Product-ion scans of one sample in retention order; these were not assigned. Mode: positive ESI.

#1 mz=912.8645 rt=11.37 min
• 135.000 / 0.106
• 216.922 / 0.200
• 226.950 / 0.134
• 265.967 / 0.095
• 362.914 / 0.118
• 488.840 / 0.097
• 494.566 / 1.000
• 495.567 / 0.529
• 496.570 / 0.163
• 909.645 / 0.102

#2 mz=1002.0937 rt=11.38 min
• 226.976 / 0.444
• 266.019 / 0.090
• 294.972 / 0.122
• 340.409 / 0.088
• 362.970 / 0.190
• 430.958 / 0.175
• 447.967 / 0.092
• 522.658 / 1.000
• 523.659 / 0.469
• 524.663 / 0.096

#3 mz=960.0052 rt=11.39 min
• 226.980 / 0.194
• 243.977 / 0.076
• 336.970 / 0.122
• 441.339 / 0.080
• 480.568 / 1.000
• 481.572 / 0.328
• 482.579 / 0.201
• 483.583 / 0.080
• 522.662 / 0.080
• 524.670 / 0.103

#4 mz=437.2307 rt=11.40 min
• 135.877 / 0.511
• 188.960 / 0.696
• 242.961 / 0.587
• 246.002 / 0.500
• 353.028 / 0.522
• 369.746 / 0.587
• 371.205 / 1.000
• 393.456 / 0.522
• 434.826 / 0.674
• 435.333 / 0.858

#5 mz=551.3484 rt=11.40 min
• 97.115 / 0.291
• 138.144 / 0.268
• 149.041 / 0.302
• 271.186 / 0.378
• 418.974 / 0.273
• 481.318 / 1.000
• 492.603 / 0.407
• 548.464 / 0.326
• 548.671 / 0.407
• 549.669 / 0.442

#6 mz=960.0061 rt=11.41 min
• 226.977 / 0.366
• 294.978 / 0.136
• 430.962 / 0.181
• 480.569 / 1.000
• 481.572 / 0.403
• 482.580 / 0.388
• 522.659 / 0.109
• 523.658 / 0.149
• 719.395 / 0.126
• 719.432 / 0.182

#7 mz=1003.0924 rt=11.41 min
• 158.982 / 0.110
• 226.978 / 0.288
• 362.964 / 0.094
• 392.939 / 0.083
• 456.904 / 0.118
• 522.657 / 1.000
• 523.657 / 0.457
• 524.657 / 0.172
• 634.943 / 0.091
• 702.928 / 0.081

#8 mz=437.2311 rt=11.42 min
• 132.987 / 0.484
• 158.959 / 0.568
• 184.892 / 0.790
• 216.925 / 0.663
• 300.961 / 0.516
• 320.867 / 0.842
• 371.164 / 1.000
• 374.281 / 0.505
• 435.223 / 0.863
• 435.283 / 0.948

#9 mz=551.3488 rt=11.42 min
• 199.098 / 0.074
• 216.093 / 0.076
• 298.348 / 0.070
• 310.315 / 0.084
• 481.269 / 0.110
• 492.543 / 0.104
• 507.577 / 0.074
• 548.629 / 0.083
• 549.462 / 0.071
• 551.356 / 1.000

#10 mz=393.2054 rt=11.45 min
• 158.963 / 0.062
• 197.981 / 0.041
• 215.049 / 0.041
• 219.131 / 0.042
• 226.953 / 0.077
• 250.256 / 0.043
• 327.089 / 0.041
• 335.231 / 0.049
• 390.271 / 0.053
• 393.210 / 1.000

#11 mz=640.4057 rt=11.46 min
• 156.081 / 0.159
• 209.119 / 0.128
• 265.963 / 0.175
• 283.268 / 0.166
• 301.200 / 0.145
• 569.319 / 0.259
• 637.464 / 0.147
• 638.613 / 0.149
• 638.672 / 0.192
• 640.409 / 1.000

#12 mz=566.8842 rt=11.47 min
• 158.964 / 0.327
• 226.949 / 1.000
• 282.320 / 0.167
• 294.937 / 0.200
• 362.927 / 0.440
• 363.930 / 0.126
• 430.915 / 0.673
• 432.909 / 0.150
• 520.581 / 0.130
• 565.330 / 0.128

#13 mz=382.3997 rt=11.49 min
• 107.970 / 0.089
• 144.083 / 0.106
• 158.153 / 0.124
• 172.175 / 0.054
• 195.119 / 0.063
• 223.924 / 0.056
• 243.940 / 0.120
• 342.224 / 0.057
• 378.198 / 0.056
• 382.405 / 1.000

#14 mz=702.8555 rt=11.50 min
• 158.967 / 0.288
• 226.954 / 0.872
• 227.955 / 0.177
• 362.927 / 0.610
• 430.914 / 1.000
• 498.910 / 0.294
• 566.885 / 0.271
• 698.985 / 0.227
• 699.492 / 0.255
• 700.007 / 0.173

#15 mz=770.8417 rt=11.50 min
• 90.983 / 0.121
• 226.953 / 1.000
• 294.935 / 0.135
• 362.924 / 0.246
• 430.915 / 0.480
• 498.898 / 0.143
• 566.886 / 0.312
• 634.888 / 0.155
• 701.391 / 0.145
• 702.846 / 0.121

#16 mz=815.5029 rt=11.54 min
• 158.972 / 0.107
• 214.125 / 0.091
• 226.950 / 0.183
• 296.079 / 0.090
• 331.217 / 0.097
• 337.140 / 0.134
• 388.850 / 0.118
• 402.995 / 0.102
• 524.589 / 0.098
• 815.511 / 1.000

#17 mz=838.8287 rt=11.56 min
• 226.951 / 1.000
• 265.955 / 0.132
• 362.925 / 0.142
• 430.916 / 0.380
• 498.899 / 0.352
• 566.885 / 0.457
• 634.874 / 0.210
• 673.893 / 0.139
• 702.863 / 0.359
• 837.195 / 0.202

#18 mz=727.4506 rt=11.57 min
• 214.915 / 0.067
• 226.947 / 0.114
• 243.178 / 0.073
• 296.157 / 0.074
• 583.076 / 0.068
• 685.433 / 0.195
• 724.553 / 0.070
• 725.429 / 0.153
• 725.491 / 0.088
• 727.457 / 1.000

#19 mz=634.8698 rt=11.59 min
• 158.965 / 0.216
• 226.952 / 1.000
• 362.926 / 0.720
• 389.180 / 0.123
• 430.912 / 0.895
• 431.918 / 0.172
• 569.316 / 0.140
• 570.313 / 0.140
• 591.323 / 0.123
• 633.346 / 0.127

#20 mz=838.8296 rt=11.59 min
• 129.988 / 0.185
• 158.964 / 0.230
• 226.952 / 1.000
• 265.961 / 0.144
• 362.926 / 0.219
• 498.902 / 0.200
• 566.883 / 0.532
• 634.873 / 0.182
• 702.864 / 0.356
• 771.491 / 0.170

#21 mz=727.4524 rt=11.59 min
• 158.967 / 0.135
• 226.950 / 0.132
• 265.968 / 0.145
• 299.094 / 0.103
• 348.062 / 0.111
• 357.203 / 0.111
• 430.916 / 0.094
• 685.433 / 0.410
• 698.495 / 0.101
• 727.459 / 1.000

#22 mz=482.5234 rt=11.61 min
• 226.119 / 0.034
• 247.208 / 0.031
• 256.267 / 0.046
• 258.285 / 0.044
• 441.298 / 0.187
• 442.301 / 0.076
• 464.519 / 0.036
• 480.271 / 0.037
• 480.516 / 0.503
• 482.530 / 1.000

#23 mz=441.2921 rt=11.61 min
• 226.948 / 0.106
• 245.063 / 0.084
• 269.951 / 0.101
• 350.130 / 0.081
• 381.185 / 0.109
• 438.245 / 0.099
• 438.504 / 0.168
• 439.241 / 0.121
• 439.506 / 0.135
• 441.297 / 1.000

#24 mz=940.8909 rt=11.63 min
• 226.950 / 0.505
• 362.928 / 0.141
• 430.916 / 0.286
• 494.566 / 0.206
• 495.570 / 0.219
• 520.413 / 0.145
• 522.595 / 1.000
• 523.601 / 0.492
• 634.876 / 0.206
• 772.498 / 0.139

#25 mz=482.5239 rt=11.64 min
• 228.231 / 0.048
• 254.286 / 0.060
• 265.969 / 0.035
• 282.318 / 0.034
• 441.296 / 0.109
• 442.296 / 0.071
• 464.516 / 0.082
• 465.522 / 0.047
• 480.510 / 0.374
• 482.529 / 1.000

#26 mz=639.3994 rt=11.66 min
• 165.015 / 0.084
• 226.950 / 0.095
• 265.964 / 0.064
• 420.879 / 0.064
• 430.917 / 0.064
• 478.061 / 0.061
• 553.441 / 0.073
• 570.322 / 0.065
• 607.386 / 0.074
• 639.408 / 1.000

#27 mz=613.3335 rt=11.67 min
• 145.112 / 0.139
• 211.090 / 0.107
• 223.004 / 0.120
• 226.950 / 0.160
• 294.939 / 0.113
• 474.929 / 0.150
• 580.254 / 0.109
• 610.639 / 0.194
• 611.500 / 0.145
• 613.339 / 1.000

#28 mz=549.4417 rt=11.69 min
• 242.927 / 0.073
• 254.275 / 0.104
• 271.319 / 0.080
• 481.262 / 0.228
• 492.557 / 0.125
• 546.328 / 0.104
• 547.372 / 0.073
• 547.413 / 0.134
• 547.585 / 0.073
• 549.447 / 1.000

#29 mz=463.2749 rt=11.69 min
• 139.107 / 0.245
• 140.949 / 0.261
• 158.965 / 0.761
• 226.954 / 1.000
• 242.247 / 0.395
• 294.953 / 0.267
• 393.204 / 0.300
• 460.305 / 0.261
• 461.161 / 0.261
• 461.492 / 0.256

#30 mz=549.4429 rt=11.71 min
• 136.114 / 0.024
• 282.314 / 0.028
• 345.011 / 0.033
• 390.368 / 0.024
• 441.309 / 0.023
• 481.259 / 0.067
• 492.554 / 0.055
• 493.542 / 0.027
• 546.519 / 0.025
• 549.447 / 1.000

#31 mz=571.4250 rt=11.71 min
• 244.085 / 0.042
• 265.960 / 0.039
• 301.208 / 0.051
• 315.187 / 0.119
• 316.206 / 0.059
• 466.331 / 0.043
• 568.558 / 0.040
• 568.621 / 0.040
• 569.310 / 0.360
• 571.428 / 1.000

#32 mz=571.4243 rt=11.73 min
• 226.949 / 0.085
• 265.967 / 0.093
• 301.204 / 0.083
• 315.194 / 0.194
• 316.196 / 0.062
• 527.433 / 0.070
• 537.579 / 0.055
• 569.261 / 0.080
• 569.312 / 0.367
• 571.427 / 1.000

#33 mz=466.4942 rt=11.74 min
• 133.087 / 0.059
• 189.091 / 0.060
• 226.953 / 0.104
• 265.962 / 0.120
• 463.282 / 0.213
• 464.302 / 0.183
• 464.403 / 0.057
• 464.523 / 0.107
• 464.794 / 0.060
• 466.494 / 1.000

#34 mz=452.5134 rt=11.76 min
• 245.113 / 0.057
• 314.938 / 0.047
• 382.311 / 0.044
• 393.206 / 0.078
• 413.000 / 0.045
• 435.216 / 0.054
• 448.014 / 0.047
• 449.197 / 0.062
• 450.473 / 0.048
• 452.518 / 1.000

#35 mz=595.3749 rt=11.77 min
• 158.969 / 0.137
• 226.950 / 0.286
• 254.286 / 0.126
• 282.316 / 0.098
• 362.924 / 0.117
• 525.288 / 0.171
• 535.611 / 0.132
• 558.568 / 0.087
• 593.312 / 0.090
• 595.382 / 1.000

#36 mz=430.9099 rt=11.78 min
• 158.963 / 0.305
• 226.953 / 1.000
• 227.065 / 0.079
• 227.953 / 0.105
• 264.314 / 0.082
• 312.323 / 0.079
• 362.212 / 0.075
• 428.476 / 0.091
• 429.276 / 0.102
• 429.321 / 0.292

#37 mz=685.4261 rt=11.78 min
• 142.058 / 0.067
• 158.960 / 0.097
• 226.953 / 0.103
• 259.919 / 0.073
• 362.933 / 0.096
• 372.230 / 0.067
• 494.563 / 0.079
• 612.333 / 0.109
• 682.419 / 0.072
• 683.434 / 1.000

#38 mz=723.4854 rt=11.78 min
• 226.953 / 0.250
• 419.275 / 0.219
• 499.242 / 0.405
• 500.244 / 0.211
• 611.370 / 0.287
• 685.434 / 1.000
• 686.442 / 0.369
• 687.438 / 0.145
• 721.429 / 0.118
• 723.493 / 0.604

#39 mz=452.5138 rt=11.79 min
• 179.072 / 0.880
• 189.018 / 0.966
• 270.998 / 0.914
• 325.275 / 0.776
• 340.852 / 0.811
• 382.234 / 0.897
• 383.083 / 0.759
• 410.428 / 0.811
• 450.265 / 0.966
• 450.749 / 1.000

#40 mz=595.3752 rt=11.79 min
• 158.965 / 0.155
• 172.118 / 0.111
• 226.952 / 0.279
• 240.270 / 0.101
• 282.322 / 0.113
• 310.363 / 0.107
• 525.285 / 0.185
• 538.588 / 0.118
• 593.649 / 0.218
• 595.382 / 1.000

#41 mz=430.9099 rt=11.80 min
• 158.965 / 0.170
• 203.108 / 0.077
• 226.952 / 1.000
• 362.930 / 0.095
• 366.131 / 0.106
• 415.251 / 0.083
• 428.245 / 0.095
• 428.389 / 0.165
• 429.205 / 0.109
• 429.321 / 0.152

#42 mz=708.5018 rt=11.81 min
• 226.951 / 0.198
• 439.201 / 0.295
• 495.267 / 0.846
• 496.270 / 0.355
• 551.330 / 1.000
• 552.332 / 0.284
• 607.396 / 0.172
• 663.449 / 0.882
• 664.462 / 0.347
• 708.510 / 0.896

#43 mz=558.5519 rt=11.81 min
• 200.101 / 0.084
• 226.947 / 0.103
• 265.953 / 0.075
• 390.103 / 0.075
• 483.336 / 0.084
• 516.510 / 0.154
• 555.344 / 0.101
• 556.439 / 0.104
• 556.543 / 0.111
• 558.556 / 1.000

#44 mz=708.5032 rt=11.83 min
• 439.203 / 0.293
• 495.264 / 1.000
• 496.268 / 0.291
• 497.274 / 0.121
• 551.327 / 0.611
• 552.329 / 0.228
• 607.389 / 0.251
• 663.451 / 0.772
• 664.457 / 0.475
• 708.510 / 0.796

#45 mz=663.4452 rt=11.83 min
• 226.951 / 0.210
• 327.074 / 0.234
• 362.923 / 0.205
• 383.136 / 0.345
• 439.199 / 0.281
• 495.265 / 0.649
• 496.266 / 0.175
• 551.321 / 0.251
• 607.387 / 0.242
• 663.451 / 1.000

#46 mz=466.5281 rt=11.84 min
• 129.988 / 0.070
• 265.965 / 0.132
• 288.206 / 0.074
• 351.175 / 0.077
• 463.272 / 0.130
• 463.409 / 0.074
• 463.779 / 0.189
• 464.298 / 0.105
• 464.466 / 0.075
• 466.531 / 1.000

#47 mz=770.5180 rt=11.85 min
• 108.082 / 1.000
• 109.084 / 0.240
• 158.965 / 0.179
• 226.952 / 0.594
• 430.913 / 0.109
• 441.262 / 0.246
• 441.769 / 0.103
• 498.905 / 0.208
• 634.875 / 0.234
• 770.527 / 0.248

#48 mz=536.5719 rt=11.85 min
• 206.886 / 0.055
• 226.955 / 0.097
• 227.956 / 0.048
• 265.963 / 0.129
• 284.292 / 0.126
• 284.327 / 0.052
• 285.312 / 0.050
• 469.324 / 0.060
• 533.362 / 0.103
• 536.578 / 1.000

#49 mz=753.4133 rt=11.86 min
• 94.063 / 0.270
• 158.962 / 0.072
• 197.975 / 0.070
• 226.946 / 0.110
• 419.751 / 0.093
• 685.435 / 1.000
• 686.439 / 0.551
• 687.442 / 0.134
• 751.484 / 0.101
• 753.423 / 0.184

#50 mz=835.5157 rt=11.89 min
• 172.118 / 0.050
• 173.079 / 1.000
• 174.085 / 0.108
• 175.121 / 0.051
• 226.952 / 0.253
• 240.106 / 0.059
• 362.926 / 0.088
• 430.917 / 0.090
• 566.892 / 0.091
• 702.869 / 0.073

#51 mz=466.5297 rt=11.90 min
• 158.964 / 0.039
• 226.948 / 0.042
• 242.254 / 0.039
• 242.283 / 0.037
• 265.963 / 0.071
• 423.958 / 0.040
• 463.282 / 0.081
• 463.777 / 0.076
• 464.296 / 0.038
• 466.532 / 1.000

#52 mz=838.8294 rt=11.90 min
• 158.964 / 0.191
• 173.078 / 1.000
• 174.085 / 0.128
• 175.123 / 0.228
• 226.951 / 0.798
• 430.912 / 0.136
• 566.884 / 0.322
• 634.884 / 0.140
• 702.863 / 0.173
• 771.475 / 0.141

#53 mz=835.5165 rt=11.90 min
• 158.964 / 0.065
• 173.078 / 1.000
• 174.082 / 0.109
• 175.122 / 0.077
• 226.950 / 0.402
• 430.914 / 0.112
• 566.886 / 0.166
• 685.436 / 0.058
• 770.836 / 0.098
• 831.589 / 0.068

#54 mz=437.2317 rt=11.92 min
• 165.014 / 0.068
• 216.926 / 0.086
• 239.098 / 0.067
• 269.309 / 0.074
• 303.114 / 0.076
• 371.162 / 0.094
• 435.202 / 0.110
• 435.251 / 0.067
• 435.323 / 0.128
• 437.235 / 1.000

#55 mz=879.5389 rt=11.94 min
• 215.097 / 0.063
• 215.126 / 0.079
• 217.104 / 1.000
• 218.110 / 0.056
• 226.955 / 0.122
• 294.935 / 0.046
• 362.918 / 0.058
• 362.944 / 0.042
• 875.658 / 0.047
• 876.678 / 0.047

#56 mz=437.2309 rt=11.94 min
• 173.109 / 0.043
• 214.968 / 0.044
• 282.315 / 0.045
• 300.962 / 0.044
• 320.859 / 0.065
• 371.163 / 0.132
• 434.287 / 0.068
• 435.251 / 0.068
• 435.290 / 0.045
• 437.237 / 1.000

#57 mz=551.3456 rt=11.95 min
• 129.986 / 0.390
• 143.067 / 0.425
• 265.957 / 0.561
• 268.325 / 0.377
• 283.973 / 0.383
• 342.161 / 0.466
• 469.920 / 0.397
• 481.263 / 1.000
• 482.263 / 0.555
• 492.550 / 0.740

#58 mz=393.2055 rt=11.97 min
• 120.994 / 0.582
• 158.966 / 1.000
• 183.100 / 0.532
• 188.928 / 0.620
• 324.185 / 0.519
• 349.184 / 0.798
• 357.667 / 0.582
• 362.205 / 0.772
• 390.320 / 0.570
• 391.189 / 0.861

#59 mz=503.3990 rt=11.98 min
• 228.960 / 0.542
• 289.131 / 0.442
• 324.321 / 0.408
• 421.215 / 0.417
• 437.237 / 1.000
• 438.244 / 0.892
• 442.313 / 0.417
• 500.520 / 0.500
• 501.305 / 0.467
• 501.379 / 0.708

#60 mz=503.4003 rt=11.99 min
• 129.988 / 0.059
• 184.887 / 0.060
• 254.137 / 0.056
• 437.238 / 0.175
• 485.716 / 0.050
• 492.759 / 0.055
• 500.521 / 0.102
• 501.241 / 0.057
• 501.526 / 0.068
• 503.406 / 1.000

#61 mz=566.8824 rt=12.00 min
• 158.964 / 0.297
• 226.953 / 0.966
• 282.313 / 0.175
• 294.937 / 0.328
• 362.928 / 1.000
• 430.915 / 0.582
• 498.899 / 0.151
• 510.559 / 0.168
• 548.575 / 0.163
• 564.604 / 0.146

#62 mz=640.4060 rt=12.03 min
• 199.120 / 0.305
• 266.980 / 0.305
• 282.325 / 0.567
• 325.066 / 0.341
• 334.783 / 0.348
• 441.253 / 0.305
• 493.558 / 0.305
• 574.340 / 0.317
• 638.687 / 0.415
• 640.414 / 1.000

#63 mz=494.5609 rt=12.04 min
• 226.951 / 0.030
• 240.270 / 0.009
• 242.282 / 0.018
• 254.284 / 0.017
• 455.319 / 0.008
• 456.314 / 0.008
• 478.531 / 0.010
• 491.530 / 0.009
• 492.535 / 0.009
• 494.565 / 1.000

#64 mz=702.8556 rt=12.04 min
• 158.963 / 0.419
• 158.988 / 0.126
• 226.953 / 0.904
• 285.056 / 0.147
• 362.922 / 0.499
• 430.915 / 1.000
• 431.917 / 0.128
• 498.902 / 0.203
• 566.891 / 0.199
• 699.413 / 0.130

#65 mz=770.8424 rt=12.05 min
• 108.078 / 0.202
• 158.966 / 0.372
• 226.949 / 1.000
• 265.964 / 0.200
• 294.938 / 0.142
• 362.925 / 0.359
• 430.915 / 0.497
• 498.898 / 0.441
• 566.884 / 0.273
• 634.881 / 0.329

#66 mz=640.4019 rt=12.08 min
• 124.968 / 0.241
• 158.961 / 0.236
• 283.266 / 0.380
• 284.294 / 0.250
• 315.196 / 0.259
• 368.988 / 0.259
• 569.313 / 0.412
• 635.796 / 0.245
• 637.430 / 0.245
• 640.402 / 1.000

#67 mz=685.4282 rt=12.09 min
• 150.127 / 0.070
• 158.965 / 0.099
• 226.953 / 0.119
• 401.925 / 0.062
• 469.948 / 0.066
• 499.898 / 0.063
• 681.466 / 0.056
• 683.435 / 0.881
• 683.582 / 0.056
• 685.437 / 1.000

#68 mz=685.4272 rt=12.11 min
• 150.132 / 0.113
• 151.129 / 0.072
• 213.113 / 0.075
• 226.952 / 0.165
• 298.289 / 0.071
• 343.030 / 0.073
• 362.921 / 0.114
• 385.178 / 0.075
• 683.432 / 1.000
• 685.435 / 0.723

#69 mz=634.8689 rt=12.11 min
• 158.964 / 0.698
• 226.953 / 0.913
• 265.965 / 0.150
• 294.939 / 0.203
• 362.927 / 1.000
• 430.914 / 0.891
• 498.900 / 0.386
• 566.889 / 0.229
• 591.299 / 0.142
• 632.580 / 0.140

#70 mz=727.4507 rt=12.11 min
• 140.056 / 0.121
• 226.952 / 0.266
• 362.926 / 0.127
• 447.914 / 0.158
• 526.295 / 0.116
• 545.353 / 0.104
• 685.435 / 1.000
• 686.440 / 0.582
• 687.446 / 0.168
• 725.457 / 0.123

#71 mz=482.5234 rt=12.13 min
• 213.020 / 0.031
• 254.282 / 0.053
• 268.301 / 0.038
• 433.263 / 0.031
• 441.297 / 0.127
• 442.300 / 0.066
• 464.512 / 0.041
• 479.316 / 0.046
• 480.512 / 0.130
• 482.530 / 1.000

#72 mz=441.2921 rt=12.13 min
• 164.103 / 0.316
• 226.950 / 0.480
• 229.220 / 0.362
• 275.115 / 0.322
• 365.891 / 0.303
• 375.250 / 0.329
• 399.249 / 0.322
• 438.233 / 1.000
• 438.500 / 0.296
• 439.526 / 0.322

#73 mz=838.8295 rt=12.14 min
• 158.966 / 0.276
• 189.131 / 0.114
• 226.953 / 1.000
• 362.929 / 0.291
• 430.911 / 0.348
• 441.245 / 0.116
• 566.887 / 0.523
• 634.877 / 0.186
• 702.866 / 0.182
• 834.643 / 0.175

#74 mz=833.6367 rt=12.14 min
• 90.979 / 0.126
• 158.962 / 0.286
• 226.951 / 0.649
• 265.959 / 0.128
• 365.149 / 0.124
• 566.891 / 0.243
• 702.855 / 0.140
• 770.845 / 0.130
• 781.489 / 0.128
• 833.638 / 1.000

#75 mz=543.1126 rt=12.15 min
• 156.146 / 0.089
• 158.961 / 0.107
• 319.137 / 0.081
• 440.255 / 0.083
• 458.946 / 0.096
• 503.517 / 0.071
• 539.630 / 0.101
• 541.122 / 1.000
• 541.365 / 0.087
• 543.115 / 0.228

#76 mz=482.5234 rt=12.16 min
• 226.959 / 0.030
• 254.290 / 0.124
• 258.276 / 0.034
• 441.297 / 0.118
• 442.294 / 0.049
• 443.307 / 0.042
• 464.520 / 0.043
• 479.256 / 0.046
• 480.511 / 0.099
• 482.529 / 1.000

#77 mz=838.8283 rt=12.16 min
• 158.966 / 0.158
• 226.952 / 1.000
• 227.954 / 0.149
• 362.932 / 0.286
• 430.918 / 0.439
• 498.896 / 0.269
• 566.888 / 0.290
• 634.873 / 0.202
• 702.863 / 0.648
• 835.658 / 0.179

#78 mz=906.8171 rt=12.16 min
• 158.963 / 0.175
• 226.952 / 1.000
• 362.927 / 0.155
• 430.909 / 0.198
• 498.905 / 0.170
• 566.881 / 0.317
• 634.875 / 0.211
• 702.864 / 0.298
• 770.849 / 0.240
• 904.558 / 0.249

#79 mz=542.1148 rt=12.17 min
• 108.103 / 0.471
• 166.100 / 0.496
• 254.290 / 0.471
• 439.199 / 0.588
• 473.186 / 0.420
• 507.306 / 0.546
• 538.583 / 0.807
• 539.312 / 0.403
• 540.378 / 0.437
• 542.120 / 1.000

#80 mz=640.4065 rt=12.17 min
• 333.967 / 0.138
• 362.930 / 0.212
• 364.930 / 0.154
• 401.936 / 0.154
• 436.945 / 0.184
• 520.588 / 0.156
• 553.384 / 0.140
• 569.315 / 0.149
• 638.602 / 0.200
• 640.411 / 1.000

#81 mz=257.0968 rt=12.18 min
• 177.117 / 0.091
• 189.085 / 0.078
• 189.941 / 0.089
• 200.101 / 0.093
• 205.800 / 0.104
• 218.160 / 0.076
• 255.042 / 0.070
• 255.114 / 0.076
• 255.194 / 0.152
• 257.100 / 1.000

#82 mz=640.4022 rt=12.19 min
• 158.961 / 0.483
• 226.949 / 1.000
• 261.129 / 0.336
• 283.261 / 0.378
• 285.178 / 0.336
• 368.970 / 0.532
• 459.268 / 0.378
• 507.293 / 0.357
• 510.557 / 0.504
• 569.310 / 0.448

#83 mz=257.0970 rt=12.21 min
• 199.133 / 0.067
• 212.143 / 0.082
• 225.998 / 0.080
• 237.216 / 0.069
• 239.046 / 0.090
• 239.145 / 0.078
• 257.098 / 1.000

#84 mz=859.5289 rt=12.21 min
• 226.952 / 0.418
• 362.924 / 0.153
• 430.913 / 0.187
• 441.298 / 0.353
• 466.534 / 0.353
• 467.543 / 0.169
• 523.433 / 0.218
• 856.721 / 0.253
• 857.648 / 0.173
• 859.539 / 1.000

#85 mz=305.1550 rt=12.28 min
• 113.057 / 0.031
• 129.986 / 0.031
• 157.862 / 0.052
• 173.085 / 0.040
• 239.155 / 0.033
• 302.130 / 0.037
• 303.142 / 0.107
• 305.158 / 1.000

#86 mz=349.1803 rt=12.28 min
• 197.978 / 0.045
• 198.197 / 0.045
• 213.075 / 0.041
• 281.209 / 0.037
• 318.171 / 0.053
• 335.796 / 0.039
• 347.134 / 0.056
• 347.172 / 0.181
• 347.248 / 0.053
• 349.184 / 1.000

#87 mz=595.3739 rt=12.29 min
• 226.950 / 0.393
• 256.956 / 0.139
• 430.913 / 0.200
• 439.145 / 0.137
• 510.544 / 0.119
• 526.296 / 0.171
• 592.405 / 0.135
• 592.629 / 0.193
• 593.498 / 0.119
• 595.379 / 1.000

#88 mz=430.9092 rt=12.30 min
• 130.079 / 0.062
• 158.963 / 0.166
• 226.952 / 1.000
• 228.957 / 0.052
• 294.938 / 0.054
• 311.295 / 0.171
• 362.929 / 0.057
• 429.166 / 0.065
• 429.220 / 0.064
• 429.324 / 0.222

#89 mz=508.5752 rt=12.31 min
• 239.084 / 0.037
• 256.301 / 0.057
• 284.293 / 0.049
• 437.241 / 0.046
• 438.245 / 0.037
• 440.172 / 0.035
• 441.297 / 0.056
• 475.307 / 0.037
• 506.562 / 0.046
• 508.582 / 1.000

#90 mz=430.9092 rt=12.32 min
• 90.975 / 0.064
• 158.967 / 0.198
• 226.953 / 1.000
• 227.957 / 0.131
• 294.943 / 0.070
• 311.298 / 0.233
• 315.143 / 0.061
• 428.736 / 0.070
• 429.320 / 0.211
• 429.373 / 0.068

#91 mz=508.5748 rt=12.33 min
• 256.264 / 0.062
• 256.302 / 0.058
• 265.965 / 0.053
• 270.314 / 0.059
• 354.669 / 0.050
• 437.235 / 0.051
• 441.292 / 0.076
• 469.334 / 0.046
• 471.133 / 0.046
• 508.581 / 1.000

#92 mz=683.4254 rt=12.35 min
• 130.163 / 0.089
• 158.964 / 0.091
• 226.950 / 0.186
• 310.917 / 0.072
• 362.924 / 0.100
• 522.596 / 0.084
• 638.560 / 0.075
• 681.390 / 0.081
• 681.432 / 0.078
• 683.435 / 1.000

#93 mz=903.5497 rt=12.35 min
• 226.953 / 1.000
• 294.935 / 0.149
• 362.925 / 0.207
• 498.906 / 0.219
• 566.888 / 0.141
• 575.277 / 0.122
• 634.876 / 0.161
• 702.866 / 0.262
• 770.856 / 0.132
• 903.558 / 0.246

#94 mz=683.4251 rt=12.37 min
• 150.127 / 0.068
• 158.964 / 0.149
• 226.950 / 0.062
• 362.931 / 0.067
• 430.914 / 0.058
• 613.342 / 0.069
• 614.328 / 0.066
• 664.464 / 0.072
• 681.418 / 0.071
• 683.432 / 1.000

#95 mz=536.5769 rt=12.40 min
• 129.988 / 0.652
• 158.962 / 0.663
• 201.212 / 0.663
• 265.963 / 0.798
• 282.314 / 0.663
• 284.294 / 1.000
• 284.330 / 0.922
• 401.939 / 0.787
• 533.377 / 0.809
• 533.587 / 0.809

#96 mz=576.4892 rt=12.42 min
• 130.004 / 0.853
• 333.217 / 0.885
• 348.260 / 0.738
• 360.892 / 0.803
• 451.227 / 0.853
• 466.536 / 0.787
• 519.597 / 0.820
• 558.563 / 0.771
• 573.955 / 0.820
• 574.546 / 1.000

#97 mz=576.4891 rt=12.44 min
• 158.963 / 0.043
• 254.291 / 0.068
• 497.392 / 0.035
• 573.328 / 0.049
• 573.430 / 0.038
• 573.490 / 0.051
• 573.534 / 0.044
• 573.846 / 0.049
• 574.608 / 0.043
• 576.497 / 1.000

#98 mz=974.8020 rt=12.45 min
• 226.954 / 0.286
• 362.926 / 0.336
• 430.918 / 0.309
• 432.911 / 0.134
• 466.535 / 1.000
• 467.538 / 0.395
• 522.591 / 0.164
• 702.861 / 0.236
• 906.839 / 0.162
• 974.795 / 0.206

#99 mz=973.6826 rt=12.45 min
• 226.953 / 0.785
• 227.956 / 0.177
• 294.942 / 0.195
• 362.928 / 0.264
• 466.535 / 1.000
• 467.538 / 0.481
• 522.598 / 0.205
• 770.855 / 0.192
• 838.834 / 0.149
• 973.687 / 0.222

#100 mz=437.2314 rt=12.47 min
• 184.891 / 0.033
• 243.944 / 0.036
• 369.040 / 0.034
• 371.162 / 0.056
• 373.226 / 0.036
• 402.720 / 0.042
• 434.282 / 0.129
• 435.228 / 0.049
• 435.293 / 0.059
• 437.232 / 1.000

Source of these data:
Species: Cyanobacteria
Instrument: maXis
Preparation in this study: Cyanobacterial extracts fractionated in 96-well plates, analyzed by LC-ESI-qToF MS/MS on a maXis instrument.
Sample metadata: method: LC-ESI-qToF MS/MS, maXis
Project: Cyanobacteria
